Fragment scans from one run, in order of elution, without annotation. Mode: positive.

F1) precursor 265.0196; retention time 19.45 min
peakList = [(123.1590, 784), (125.1212, 740), (135.1513, 823), (149.1490, 952), (151.0872, 601), (163.1062, 572), (169.1930, 551), (189.2164, 966), (191.1330, 941), (205.0774, 560), (206.1268, 878), (209.1051, 1017), (219.1474, 1423), (223.0381, 677), (229.1456, 1362), (237.1631, 1343), (247.1137, 10000), (248.1716, 1454)]

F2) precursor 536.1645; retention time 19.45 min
peakList = [(147.0655, 357), (149.0447, 4866), (167.0554, 867), (173.0802, 355), (221.0840, 1063), (223.0630, 978), (239.0945, 499), (271.9829, 253), (281.0509, 8154), (297.0816, 280), (299.0615, 10000), (326.9649, 420), (341.0175, 1193), (344.9759, 1399), (359.0278, 1650), (415.0362, 5947), (435.1579, 418), (503.1061, 709)]

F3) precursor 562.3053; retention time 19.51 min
peakList = [(313.2591, 2871), (364.3549, 1671), (390.3925, 2974), (421.4158, 7456), (433.2582, 3167), (461.3723, 1711), (462.9629, 2167), (481.3489, 2056), (499.3800, 4890), (501.3751, 1853), (502.3927, 3979), (503.5594, 4924), (504.4868, 3723), (506.2610, 4949), (514.5721, 1567), (517.3646, 6245), (544.3991, 10000), (545.3499, 3167)]

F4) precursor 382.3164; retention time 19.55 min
peakList = [(103.0361, 10000), (111.1369, 191), (175.0277, 5381), (281.2146, 183), (298.3225, 272), (308.2993, 356), (318.2050, 204), (319.3128, 191), (322.2578, 381), (324.3149, 392), (337.2491, 2019), (340.2219, 220), (341.1587, 209), (346.3986, 519), (347.3208, 382), (364.2595, 4724), (365.3028, 748), (382.3127, 742)]

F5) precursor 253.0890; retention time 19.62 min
peakList = [(95.0545, 288), (97.0691, 371), (123.1396, 654), (126.9684, 452), (135.1034, 294), (151.1332, 676), (155.1537, 424), (165.0557, 367), (177.2218, 625), (193.1143, 1432), (195.0240, 2856), (197.1148, 1073), (207.1970, 771), (210.9699, 7207), (211.7951, 421), (217.1953, 1248), (235.1456, 10000), (236.1014, 310)]

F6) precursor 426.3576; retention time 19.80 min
peakList = [(157.1353, 477), (191.0593, 327), (209.1288, 362), (227.1198, 444), (241.1583, 963), (247.1433, 1399), (255.1657, 1504), (265.2422, 2559), (269.0987, 1686), (283.2087, 2717), (297.1537, 2800), (311.1784, 1622), (325.2585, 783), (363.2424, 701), (367.2542, 10000), (381.2548, 5372), (408.3630, 1397), (409.3634, 901)]

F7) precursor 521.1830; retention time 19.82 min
peakList = [(184.0686, 2406), (281.0291, 1084), (314.2072, 1022), (339.1644, 1509), (403.2282, 1244), (444.8672, 914), (457.1999, 1479), (461.3506, 3413), (463.3664, 1249), (475.3125, 1666), (476.3608, 4290), (485.5228, 1121), (491.4433, 1022), (502.3564, 8667), (503.3583, 10000), (504.3346, 2974), (505.2076, 1089), (512.9221, 1812)]

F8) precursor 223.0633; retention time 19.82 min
peakList = [(118.9847, 174), (121.1014, 207), (149.1330, 147), (159.1157, 152), (159.9702, 162), (161.9849, 167), (164.0011, 573), (177.1275, 181), (177.9809, 528), (182.0112, 187), (191.0000, 150), (195.9910, 181), (205.1511, 195), (207.0323, 7617), (209.0116, 4944), (210.9901, 201), (214.9863, 377), (223.0637, 10000)]

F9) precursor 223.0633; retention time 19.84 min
peakList = [(113.0857, 142), (123.1456, 115), (127.1125, 108), (135.0509, 116), (137.1038, 152), (149.0849, 183), (163.1247, 308), (164.1589, 153), (165.0917, 333), (165.9417, 150), (177.0359, 1903), (178.0347, 194), (181.1440, 173), (187.1905, 226), (195.1342, 134), (205.2299, 2544), (207.0079, 10000), (208.9894, 291)]

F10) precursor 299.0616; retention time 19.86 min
peakList = [(95.0856, 10000), (96.9635, 3497), (109.1013, 7230), (111.0440, 5758), (120.0818, 4121), (161.0098, 4536), (249.0369, 7660), (268.2614, 8006), (268.8171, 4025), (276.8062, 8675), (281.1894, 7954), (282.2779, 7443)]

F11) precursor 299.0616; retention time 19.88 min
peakList = [(111.1343, 587), (165.1855, 514), (191.0865, 400), (199.0247, 1665), (207.0554, 402), (211.1577, 474), (225.0556, 766), (239.1760, 2147), (240.8357, 1151), (253.1726, 1171), (254.1263, 657), (256.2779, 886), (257.1047, 1959), (257.8982, 1814), (263.1544, 1498), (267.1807, 1744), (281.1369, 9355), (282.9313, 10000)]

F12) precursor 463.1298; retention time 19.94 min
peakList = [(177.0159, 211), (179.1064, 251), (192.9650, 438), (196.9865, 263), (242.9234, 252), (256.9829, 10000), (297.1396, 410), (353.2403, 526), (400.3424, 259), (403.3380, 202), (405.2437, 382), (407.0585, 888), (417.2245, 232), (419.3098, 219), (431.1874, 439), (444.2372, 501), (445.2856, 1758), (446.0605, 5654)]

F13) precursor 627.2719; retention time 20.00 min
peakList = [(203.1573, 593), (269.2194, 679), (339.2560, 464), (341.2655, 10000), (371.1327, 608), (442.3343, 541), (465.1796, 2262), (523.3375, 384), (564.4304, 1112), (566.6472, 400), (569.3350, 418), (581.5845, 341), (582.5286, 732), (584.3092, 408), (585.2596, 414), (608.4539, 418), (609.3900, 1177), (610.2762, 1265)]

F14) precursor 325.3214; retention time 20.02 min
peakList = [(123.0973, 721), (165.1818, 582), (193.1192, 473), (205.2106, 600), (211.1345, 437), (213.2020, 694), (255.0557, 568), (259.2799, 470), (265.0742, 1432), (267.2119, 1376), (279.2121, 1377), (280.2571, 2544), (281.0778, 890), (283.2098, 699), (289.2027, 1947), (293.2315, 622), (307.2346, 10000), (308.1920, 1467)]

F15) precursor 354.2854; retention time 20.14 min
peakList = [(103.0455, 10000), (119.0916, 106), (175.0944, 7017), (266.9457, 619), (294.1958, 241), (308.3474, 109), (309.3118, 506), (313.1566, 180), (319.2509, 156), (336.3304, 1289), (337.2633, 3979)]

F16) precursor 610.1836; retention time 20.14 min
peakList = [(149.0448, 4131), (167.0552, 1110), (184.0733, 1032), (221.0839, 5830), (225.0426, 792), (239.0946, 2666), (266.9988, 1995), (268.9777, 713), (281.0510, 3352), (285.0095, 10000), (299.0616, 3723), (339.0376, 357), (344.9765, 1465), (355.0694, 9287), (359.0304, 279), (400.9836, 2505), (415.0365, 798), (418.9945, 1279)]

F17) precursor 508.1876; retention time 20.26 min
peakList = [(149.0365, 656), (167.0481, 695), (222.9977, 1005), (297.0452, 1202), (307.2239, 490), (367.2792, 1046), (371.1158, 2583), (403.1435, 279), (421.2705, 1720), (427.3755, 379), (445.1289, 6143), (446.2046, 234), (463.0404, 10000), (471.4239, 228), (473.4145, 255), (489.5199, 711), (490.3727, 1948), (491.3017, 614)]

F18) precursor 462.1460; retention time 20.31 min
peakList = [(141.0471, 344), (257.0335, 282), (377.4437, 240), (381.2142, 347), (399.2006, 1078), (400.3312, 232), (401.3176, 812), (402.2416, 251), (404.3787, 241), (406.3344, 223), (417.2375, 1326), (418.3030, 2583), (419.2884, 1707), (427.3309, 210), (443.4295, 447), (444.5235, 2351), (445.1787, 10000), (446.1662, 290)]

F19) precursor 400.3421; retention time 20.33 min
peakList = [(85.0745, 1168), (199.1087, 853), (239.2207, 1295), (255.2118, 1183), (256.2105, 2153), (283.2941, 1377), (297.2366, 920), (299.1593, 4775), (300.1587, 8979), (311.2642, 3333), (319.2116, 839), (337.2127, 3589), (340.2954, 840), (341.2713, 10000), (342.2027, 1417), (355.2434, 7231), (382.2786, 1774), (383.3003, 1729)]

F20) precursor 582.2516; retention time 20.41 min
peakList = [(147.0205, 297), (167.9795, 160), (184.0731, 132), (244.9972, 771), (253.9258, 146), (321.0286, 1830), (377.0914, 6768), (421.2102, 102), (433.1537, 10000), (481.1298, 158), (537.1946, 135)]

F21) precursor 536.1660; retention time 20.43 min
peakList = [(99.0441, 1020), (147.0656, 591), (149.0448, 6597), (167.0553, 1497), (173.0807, 4009), (184.0731, 1350), (221.0842, 1175), (223.0632, 756), (225.0428, 870), (239.0951, 573), (266.2843, 929), (281.0511, 8320), (299.0617, 10000), (326.9653, 1033), (341.0180, 806), (344.9761, 3455), (359.0280, 1313), (415.0362, 1753)]

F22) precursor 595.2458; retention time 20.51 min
peakList = [(184.0265, 2603), (194.9626, 1044), (421.4418, 1075), (454.0615, 1530), (488.1311, 1505), (489.3275, 1085), (501.6954, 1246), (518.0193, 1235), (519.4183, 1554), (535.3837, 2173), (537.3648, 1539), (549.6130, 1261), (550.4588, 1387), (559.2590, 1167), (576.6302, 1746), (577.3347, 10000), (578.3536, 1023), (586.7725, 3335)]

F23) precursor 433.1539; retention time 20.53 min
peakList = [(127.1343, 240), (210.8994, 189), (244.9870, 914), (269.0544, 206), (275.1699, 199), (279.2042, 250), (289.2002, 188), (319.0356, 236), (320.9738, 2120), (322.9367, 1283), (335.1724, 1008), (369.3330, 174), (370.3512, 221), (373.1540, 187), (377.0899, 10000), (378.0749, 653), (414.4344, 185), (415.3902, 439)]

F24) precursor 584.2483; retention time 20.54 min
peakList = [(100.1121, 101), (133.0857, 107), (147.0203, 204), (244.9970, 579), (321.0285, 1450), (377.0913, 6387), (378.0939, 392), (379.0959, 486), (433.1536, 10000), (434.1573, 515), (435.1596, 1042), (483.1272, 218), (539.1910, 211)]

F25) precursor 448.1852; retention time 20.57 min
peakList = [(171.1213, 233), (243.0839, 431), (313.2913, 214), (361.1997, 420), (371.1668, 1200), (372.1233, 10000), (373.3954, 170), (386.3007, 163), (389.2300, 276), (391.3187, 194), (393.0984, 1229), (403.3643, 969), (404.1354, 3462), (405.2793, 138), (407.1481, 205), (430.5131, 153), (431.3766, 1865), (433.2443, 235)]

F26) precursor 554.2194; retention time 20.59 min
peakList = [(371.0733, 375), (413.2678, 423), (423.3192, 511), (433.2986, 1028), (445.0506, 377), (449.3612, 442), (451.3338, 453), (455.2118, 707), (473.3976, 1339), (491.4296, 3296), (494.2717, 2952), (496.3938, 1044), (509.3736, 5005), (511.1222, 381), (518.3959, 379), (535.5483, 561), (536.3663, 2610), (537.2420, 10000)]

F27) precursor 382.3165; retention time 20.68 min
peakList = [(103.0706, 10000), (123.0510, 195), (175.1455, 6621), (204.9929, 218), (267.0652, 200), (283.3087, 194), (300.2863, 239), (308.2676, 507), (319.1641, 373), (321.2630, 222), (322.2110, 392), (324.1978, 629), (325.1612, 216), (337.3544, 4370), (346.3388, 790), (347.2542, 467), (364.2831, 4265), (365.3453, 1305)]

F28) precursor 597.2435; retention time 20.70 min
peakList = [(195.0381, 1575), (311.3597, 1481), (356.0923, 1600), (456.5243, 3225), (515.3026, 2196), (516.3104, 2068), (533.4041, 3140), (534.4465, 3347), (536.3684, 2023), (537.5974, 2096), (538.5442, 2122), (539.4720, 2695), (551.5525, 3040), (552.5106, 4758), (553.5184, 1738), (561.4063, 2815), (578.6493, 3162), (579.4597, 10000)]

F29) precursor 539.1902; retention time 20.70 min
peakList = [(147.0202, 1901), (149.0450, 1140), (165.0311, 670), (184.0729, 1021), (282.0513, 901), (283.0478, 654), (284.0505, 530), (299.0613, 602), (300.0632, 1010), (301.0587, 729), (302.0594, 846), (321.0284, 7227), (377.0914, 10000), (378.0925, 480), (379.0974, 937), (418.0344, 896), (483.1270, 1445), (539.1901, 1348)]

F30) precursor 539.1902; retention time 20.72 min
peakList = [(184.0920, 130), (283.0947, 206), (377.0668, 10000), (378.0358, 920), (379.0551, 932), (433.1253, 6304), (434.1275, 527), (435.1716, 737), (465.3811, 141), (479.1978, 150), (481.3085, 149), (482.1762, 335), (483.1430, 5112), (493.3893, 291), (494.3567, 126), (506.1473, 734), (520.7040, 208), (521.9945, 2568)]

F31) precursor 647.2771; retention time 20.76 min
peakList = [(184.0409, 4194), (462.4143, 1957), (506.6663, 3311), (538.0517, 1709), (544.3229, 1584), (548.4317, 1548), (549.4730, 1693), (584.2989, 3103), (587.3524, 3855), (589.4541, 4666), (602.4652, 2461), (603.5938, 3362), (604.7995, 2463), (611.0954, 2290), (612.4742, 1470), (628.4766, 1593), (629.4160, 10000), (630.5358, 3333)]

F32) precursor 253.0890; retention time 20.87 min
peakList = [(97.1260, 273), (111.1184, 637), (125.0875, 374), (137.1043, 308), (141.1383, 753), (151.1491, 637), (169.0258, 381), (177.0197, 698), (192.9950, 891), (194.9608, 5127), (197.1200, 1530), (199.2272, 345), (207.1247, 1073), (210.8967, 6655), (217.0786, 1660), (225.1929, 852), (235.0992, 10000), (236.0084, 512)]

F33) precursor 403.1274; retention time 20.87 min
peakList = [(109.1017, 497), (111.0823, 370), (120.1448, 338), (135.0616, 481), (182.8961, 378), (185.8674, 365), (202.2162, 621), (213.9227, 361), (267.2689, 576), (283.2628, 10000), (284.2667, 3091), (343.1920, 842), (374.0150, 394)]

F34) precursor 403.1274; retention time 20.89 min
peakList = [(137.1035, 473), (179.0481, 539), (202.1966, 1223), (267.2379, 706), (268.2244, 594), (271.1877, 487), (283.2425, 10000), (284.2754, 2325), (322.3068, 533), (329.2039, 2998), (339.1495, 657), (340.2778, 1766), (343.2889, 2012), (347.1007, 737), (358.2285, 4463), (375.1636, 487), (385.1434, 4312), (386.1328, 1285)]

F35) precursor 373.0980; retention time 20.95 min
peakList = [(116.9681, 146), (187.0961, 132), (195.0351, 172), (196.0403, 139), (197.0424, 267), (268.9966, 159), (283.2632, 10000), (284.2666, 2678), (285.0102, 276), (286.0106, 214), (287.0064, 1232), (357.0676, 729)]

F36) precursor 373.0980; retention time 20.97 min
peakList = [(283.2247, 3643), (284.3077, 1038), (313.2374, 133), (315.0745, 110), (327.2893, 211), (328.2129, 363), (338.3040, 104), (355.1177, 508), (356.1365, 427), (357.0388, 10000), (357.9304, 275)]

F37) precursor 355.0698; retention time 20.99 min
peakList = [(95.0854, 163), (103.0752, 638), (146.1351, 138), (165.0471, 143), (206.8938, 189), (267.0000, 578), (267.9989, 1525), (269.9785, 457), (285.0097, 3809), (286.0097, 10000), (305.0423, 140), (310.9766, 424), (322.8768, 144), (339.2435, 164), (340.0403, 295)]

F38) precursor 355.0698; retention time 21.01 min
peakList = [(103.0333, 1835), (175.1588, 1025), (177.1337, 955), (254.9785, 565), (263.2559, 977), (264.3282, 2057), (266.8789, 2839), (268.0450, 5337), (269.0522, 672), (281.2532, 980), (282.2636, 592), (293.2482, 1141), (295.9800, 1748), (298.0395, 629), (311.2701, 10000), (338.2317, 7188), (339.2067, 4302), (340.1288, 604)]

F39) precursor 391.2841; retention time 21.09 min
peakList = [(71.1032, 1344), (113.0909, 3625), (123.0906, 107), (148.9943, 8911), (166.9812, 2020), (251.1702, 313), (261.1086, 2261), (277.2643, 195), (279.1534, 10000), (279.9878, 202), (328.2388, 138), (331.3899, 149), (333.1927, 192), (346.2689, 374), (373.3311, 1359), (374.1301, 187), (375.1203, 118)]

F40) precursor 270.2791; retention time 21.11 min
peakList = [(71.1021, 456), (155.1858, 129), (158.1466, 10000), (209.1181, 115), (210.2169, 276), (211.2234, 173), (214.2373, 160), (216.2079, 120), (217.1219, 122), (224.1177, 143), (225.2060, 260), (228.0319, 365), (234.1886, 679), (235.1883, 400), (242.1972, 296), (252.2172, 3618), (253.1615, 1587), (257.1276, 204)]

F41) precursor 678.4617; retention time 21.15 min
peakList = [(184.1142, 1943), (291.2200, 367), (385.2152, 489), (460.3512, 325), (493.4731, 1643), (524.4779, 1106), (537.3610, 1053), (580.5713, 542), (597.3329, 710), (618.4617, 765), (620.4675, 10000), (621.2279, 299), (633.3409, 2900), (634.4613, 558), (635.5585, 806), (642.2726, 790), (660.4796, 3237), (661.4824, 3086)]

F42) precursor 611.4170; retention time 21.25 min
peakList = [(149.0447, 2125), (221.0837, 3574), (222.0844, 1248), (239.0947, 1410), (240.0952, 630), (266.9975, 556), (281.0514, 1154), (282.0513, 1142), (285.0096, 2798), (286.0096, 2086), (299.0612, 1622), (300.0625, 1652), (355.0695, 7437), (356.0700, 10000), (400.9866, 543), (401.9848, 1180), (416.0352, 950), (419.9936, 769)]

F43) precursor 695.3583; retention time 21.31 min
peakList = [(183.9751, 2360), (416.8119, 1119), (510.4226, 3647), (596.3314, 1437), (597.6572, 2542), (610.3621, 2583), (614.5315, 1236), (620.0069, 1681), (632.4321, 1427), (635.4164, 1912), (636.4887, 1321), (637.4354, 2164), (650.5037, 1582), (660.5352, 1340), (676.5270, 2191), (677.4711, 10000), (678.5663, 1401), (686.5356, 2998)]

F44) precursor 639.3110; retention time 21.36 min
peakList = [(147.1170, 145), (239.0463, 124), (337.0236, 602), (338.0269, 512), (339.0283, 325), (393.0866, 815), (394.0898, 1146), (395.0915, 862), (469.1149, 133), (470.1201, 367), (471.1230, 481), (525.1781, 473), (526.1828, 2461), (527.1854, 3799), (581.2421, 326), (582.2454, 3733), (583.2482, 10000), (639.3107, 1027)]

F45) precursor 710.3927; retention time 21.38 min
peakList = [(184.1779, 989), (471.7265, 1047), (525.5157, 1606), (530.3805, 1033), (556.6433, 1060), (569.4581, 1617), (626.2905, 988), (629.4761, 1345), (636.8188, 1168), (637.4222, 7329), (638.4851, 1306), (650.4990, 1442), (660.4199, 1229), (665.5273, 1279), (669.4608, 2935), (691.6355, 2191), (692.4845, 10000), (693.5242, 1449)]

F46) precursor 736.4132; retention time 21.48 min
peakList = [(184.0193, 4233), (185.0527, 908), (551.5754, 2188), (602.1132, 349), (613.7194, 264), (637.4071, 3574), (649.4795, 370), (660.6493, 274), (672.5967, 274), (673.7252, 498), (676.3616, 465), (678.4672, 548), (679.3102, 511), (691.7437, 288), (695.3118, 411), (717.6562, 880), (718.9047, 10000), (719.9236, 462)]

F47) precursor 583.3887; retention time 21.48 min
peakList = [(147.1170, 244), (148.1202, 172), (163.1120, 376), (219.1745, 10000), (239.0470, 181), (240.0505, 189), (296.1131, 104), (337.0244, 671), (338.0277, 912), (339.0291, 800), (393.0871, 521), (394.0902, 1260), (395.0921, 1439), (469.1187, 102), (470.1212, 544), (471.1234, 1077), (526.1841, 1255), (527.1863, 5532)]

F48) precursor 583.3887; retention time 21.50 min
peakList = [(203.1193, 171), (219.1414, 9517), (219.8593, 225), (433.1494, 121), (434.1793, 334), (454.1167, 198), (471.1671, 171), (510.1803, 256), (525.2899, 284), (526.2581, 3301), (527.1917, 10000), (527.9145, 477), (538.1878, 250)]

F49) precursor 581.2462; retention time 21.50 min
peakList = [(141.0703, 247), (147.1173, 1896), (163.0159, 238), (189.1642, 330), (227.0473, 303), (239.0475, 1764), (283.1103, 207), (295.1104, 545), (337.0249, 7759), (338.0284, 859), (393.0876, 8462), (394.0909, 1317), (413.0562, 478), (469.1185, 4397), (470.1219, 977), (525.1812, 10000), (526.1847, 2810), (581.2438, 6992)]

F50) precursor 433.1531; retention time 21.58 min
peakList = [(159.1411, 191), (215.0740, 752), (223.0027, 408), (241.2083, 118), (243.1854, 129), (244.9103, 464), (271.1575, 1191), (279.0385, 2275), (289.1558, 107), (320.9917, 2371), (322.9611, 393), (335.1437, 10000), (369.2308, 101), (377.0631, 7515), (377.9965, 252), (415.2961, 256)]

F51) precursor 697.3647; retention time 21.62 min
peakList = [(184.1883, 189), (311.3413, 250), (512.4296, 739), (573.5280, 437), (581.2954, 160), (591.3022, 153), (599.6314, 959), (609.1549, 161), (637.3397, 10000), (638.2577, 1254), (639.4392, 407), (651.5100, 211), (653.5778, 257), (654.5991, 159), (659.4433, 439), (679.5741, 1597), (680.5465, 218), (688.9912, 165)]

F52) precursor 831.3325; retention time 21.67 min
peakList = [(90.8812, 551), (94.0724, 559), (116.9680, 7310), (123.8526, 555), (129.1416, 550), (129.1494, 509), (131.0482, 524), (184.0732, 5366), (195.0357, 10000), (246.2912, 513), (282.9467, 571), (337.8724, 537), (352.2749, 578), (406.9547, 553), (413.0320, 933), (525.1692, 1074), (526.1705, 649), (770.4338, 659)]

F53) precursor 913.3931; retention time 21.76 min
peakList = [(467.3625, 907), (521.5106, 939), (579.8420, 921), (652.8242, 1157), (653.6117, 2004), (659.4771, 1981), (728.6638, 2233), (801.4834, 985), (825.6576, 909), (826.6624, 1639), (853.6372, 1787), (855.2478, 1048), (869.6804, 1567), (877.8055, 1622), (881.6266, 2825), (895.5776, 10000), (896.4899, 2851), (904.3688, 1056)]

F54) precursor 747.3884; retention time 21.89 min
peakList = [(463.1600, 2684), (546.8114, 1312), (547.4351, 1695), (562.5536, 5097), (604.6335, 1237), (606.6355, 6600), (617.3193, 1788), (649.5596, 9462), (660.3467, 1255), (662.5291, 2227), (671.4167, 1737), (684.5743, 2057), (687.5530, 1967), (689.7057, 1573), (702.3521, 1957), (715.5458, 1288), (729.4613, 10000), (730.2805, 3865)]

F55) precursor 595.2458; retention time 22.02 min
peakList = [(326.0416, 1409), (339.3551, 1185), (355.4021, 1256), (449.6877, 1181), (454.3984, 2927), (501.8017, 1252), (513.3959, 1577), (519.4151, 1664), (532.3944, 3787), (533.3621, 1469), (535.1339, 2827), (537.4004, 3037), (550.5709, 3123), (558.9631, 3242), (576.7722, 3767), (577.4667, 10000), (578.3802, 3237), (585.7993, 2247)]

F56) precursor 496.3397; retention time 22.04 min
peakList = [(104.0718, 884), (184.0323, 3057), (184.8416, 143), (283.2386, 114), (425.3485, 146), (433.3635, 499), (435.5079, 117), (451.3398, 1285), (460.3716, 106), (477.7352, 138), (478.3749, 10000), (479.4240, 5591), (480.4614, 108)]

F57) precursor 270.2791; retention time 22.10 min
peakList = [(109.1491, 110), (150.1134, 125), (156.1927, 240), (158.1235, 10000), (158.9260, 107), (195.2113, 110), (196.1704, 168), (200.0769, 183), (210.2290, 439), (212.2539, 120), (214.1215, 124), (225.2197, 209), (226.2106, 244), (228.1567, 164), (229.0015, 106), (234.2579, 462), (252.2521, 2729), (253.2216, 1824)]

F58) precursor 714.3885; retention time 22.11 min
peakList = [(181.0259, 475), (245.0937, 257), (283.1093, 436), (283.2632, 376), (313.1199, 1205), (339.1718, 185), (353.1875, 116), (369.1828, 5508), (383.1984, 147), (501.1438, 134), (557.2060, 3186), (613.2686, 10000), (669.3312, 9590)]

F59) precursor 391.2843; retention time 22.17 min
peakList = [(113.0636, 3298), (148.9733, 8877), (166.9536, 2223), (195.1372, 150), (199.2337, 128), (237.2103, 129), (251.0434, 696), (257.2251, 160), (260.0836, 312), (261.0604, 2322), (275.0902, 144), (279.0663, 10000), (280.0230, 161), (308.9159, 166), (328.2375, 172), (345.2002, 142), (373.3133, 1015), (374.3300, 183)]

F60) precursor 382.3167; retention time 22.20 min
peakList = [(103.0392, 10000), (119.0981, 290), (175.0477, 5190), (212.0667, 144), (267.2292, 172), (282.1185, 141), (283.2024, 157), (290.3370, 1605), (319.2234, 223), (322.1917, 232), (325.2534, 142), (336.6755, 289), (337.3456, 3562), (340.3887, 391), (346.3300, 622), (347.2081, 202), (364.2935, 5142), (365.3073, 1355)]

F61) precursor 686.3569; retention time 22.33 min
peakList = [(184.0413, 1251), (341.0880, 736), (342.0661, 560), (343.0112, 1509), (354.9822, 1545), (357.0535, 1643), (371.1089, 1404), (429.1121, 4304), (430.1689, 4685), (431.0655, 10000), (432.1110, 1390), (545.4793, 3882), (546.4427, 2235), (623.4777, 958), (628.5394, 803), (641.4014, 632), (668.4756, 2678), (669.4392, 8672)]

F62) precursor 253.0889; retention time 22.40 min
peakList = [(97.0539, 649), (127.0380, 360), (133.1182, 377), (135.1559, 560), (137.1822, 540), (165.0918, 357), (169.0185, 886), (179.2321, 474), (181.1745, 343), (193.0921, 1273), (195.0700, 4202), (195.9065, 596), (197.1440, 1292), (207.1751, 1514), (210.9792, 8311), (217.2272, 1173), (225.1917, 428), (235.1438, 10000)]

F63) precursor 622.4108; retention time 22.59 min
peakList = [(183.9539, 10000), (481.3869, 1445), (559.4372, 108), (562.2561, 308), (563.2924, 196), (566.2678, 188), (577.4133, 417), (578.4565, 1531), (579.3052, 118), (587.4612, 127), (604.3427, 707), (605.4503, 341)]

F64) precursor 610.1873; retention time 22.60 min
peakList = [(149.0447, 4346), (167.0554, 932), (184.0731, 10000), (185.0768, 1792), (221.0839, 4988), (225.0421, 551), (239.0945, 2100), (266.9988, 1500), (268.9782, 461), (281.0511, 3313), (285.0094, 8657), (299.0614, 3835), (326.9646, 460), (344.9760, 1289), (355.0695, 8281), (400.9844, 2440), (415.0355, 466), (418.9936, 1315)]

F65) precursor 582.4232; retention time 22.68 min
peakList = [(283.7902, 568), (297.9944, 295), (371.2272, 362), (433.1824, 480), (439.3514, 506), (441.3044, 1884), (501.4988, 591), (519.4550, 2135), (522.3639, 403), (523.4247, 280), (524.3890, 7046), (525.2069, 1769), (526.1909, 10000), (527.2203, 817), (537.3160, 2197), (552.5203, 421), (564.4395, 2908), (565.4673, 619)]

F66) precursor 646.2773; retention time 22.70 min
peakList = [(184.0514, 520), (225.9245, 7280), (226.9263, 545), (288.9654, 692), (305.9506, 2578), (343.9739, 586), (346.0322, 1063), (485.3588, 451), (505.3925, 2471), (506.4409, 8423), (507.4236, 984), (544.3622, 817), (569.2300, 492), (583.2736, 474), (586.5352, 529), (602.4108, 4214), (628.2766, 10000), (629.3137, 2085)]

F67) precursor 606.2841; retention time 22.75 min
peakList = [(243.1451, 223), (249.9169, 403), (265.2196, 579), (267.2777, 341), (268.0379, 336), (294.0645, 213), (321.9232, 4812), (324.0247, 303), (364.2572, 1776), (465.3960, 878), (516.2664, 1355), (529.2496, 308), (532.2657, 268), (545.3000, 295), (546.4441, 1209), (548.3973, 651), (588.2919, 10000), (589.1241, 476)]

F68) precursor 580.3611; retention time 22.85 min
peakList = [(281.9194, 342), (438.5291, 102), (439.3459, 10000), (440.1480, 290), (517.3643, 178), (520.4170, 109), (521.2203, 118), (522.4020, 118), (524.3373, 253), (525.2255, 1428), (535.3585, 286), (550.4557, 168), (562.3854, 6465), (563.4652, 104), (571.4261, 323), (572.1399, 181)]

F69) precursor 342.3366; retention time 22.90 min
peakList = [(76.0214, 108), (118.0514, 145), (237.0912, 102), (254.1325, 124), (268.2560, 183), (279.1562, 122), (282.2102, 275), (283.2250, 10000), (284.1288, 322), (286.3353, 115), (297.1878, 1593), (298.0501, 164), (310.2370, 787), (324.2738, 1014), (325.2577, 288)]

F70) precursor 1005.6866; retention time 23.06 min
peakList = [(463.3518, 2747), (483.8633, 2979), (517.4346, 2708), (546.4714, 2681), (647.5299, 3245), (661.3823, 2900), (688.4697, 2974), (745.8231, 4446), (760.4797, 2661), (794.2858, 3921), (836.8231, 4238), (855.4720, 4915), (913.8638, 3186), (944.0751, 5005), (946.8480, 5337), (974.4102, 2712), (987.5400, 10000), (996.9065, 5981)]

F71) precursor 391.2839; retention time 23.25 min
peakList = [(89.1059, 244), (113.0471, 3601), (133.0216, 155), (148.9362, 9434), (166.9500, 1605), (177.1202, 239), (195.1207, 1030), (237.1346, 124), (251.0258, 198), (261.1607, 1616), (279.1021, 10000), (279.8448, 173), (285.1664, 146), (333.2178, 235), (346.1551, 259), (355.3052, 127), (373.3423, 930), (374.1953, 221)]

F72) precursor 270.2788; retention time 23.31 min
peakList = [(102.0525, 619), (123.1041, 403), (158.2030, 3337), (186.1837, 776), (193.2123, 333), (197.1054, 510), (206.2196, 428), (210.2683, 746), (211.1453, 958), (217.1899, 441), (224.1789, 911), (225.2436, 1544), (228.0352, 916), (234.2600, 1599), (235.2788, 814), (252.1937, 10000), (253.2308, 8350), (254.0862, 980)]

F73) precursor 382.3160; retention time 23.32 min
peakList = [(103.0754, 10000), (140.8803, 406), (227.1327, 457), (243.8228, 462), (276.8691, 479), (294.2869, 482), (364.2033, 509), (382.3108, 6270)]

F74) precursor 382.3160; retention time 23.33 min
peakList = [(103.0224, 10000), (122.0178, 224), (175.0205, 6909), (308.2676, 174), (319.1834, 720), (322.2990, 869), (324.3560, 188), (327.2310, 268), (337.0716, 2937), (337.9293, 199), (340.1366, 373), (340.8766, 202), (346.4022, 318), (350.2295, 247), (364.2671, 2891), (365.2090, 945), (373.8093, 242), (382.3208, 1097)]

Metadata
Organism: Mus musculus
Acquired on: LTQ Orbitrap Velos Pro
Run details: material: lung; method: lipidomics LC-MS/MS positive mode, LTQ Orbitrap Velos Pro; time: 4 days
Title: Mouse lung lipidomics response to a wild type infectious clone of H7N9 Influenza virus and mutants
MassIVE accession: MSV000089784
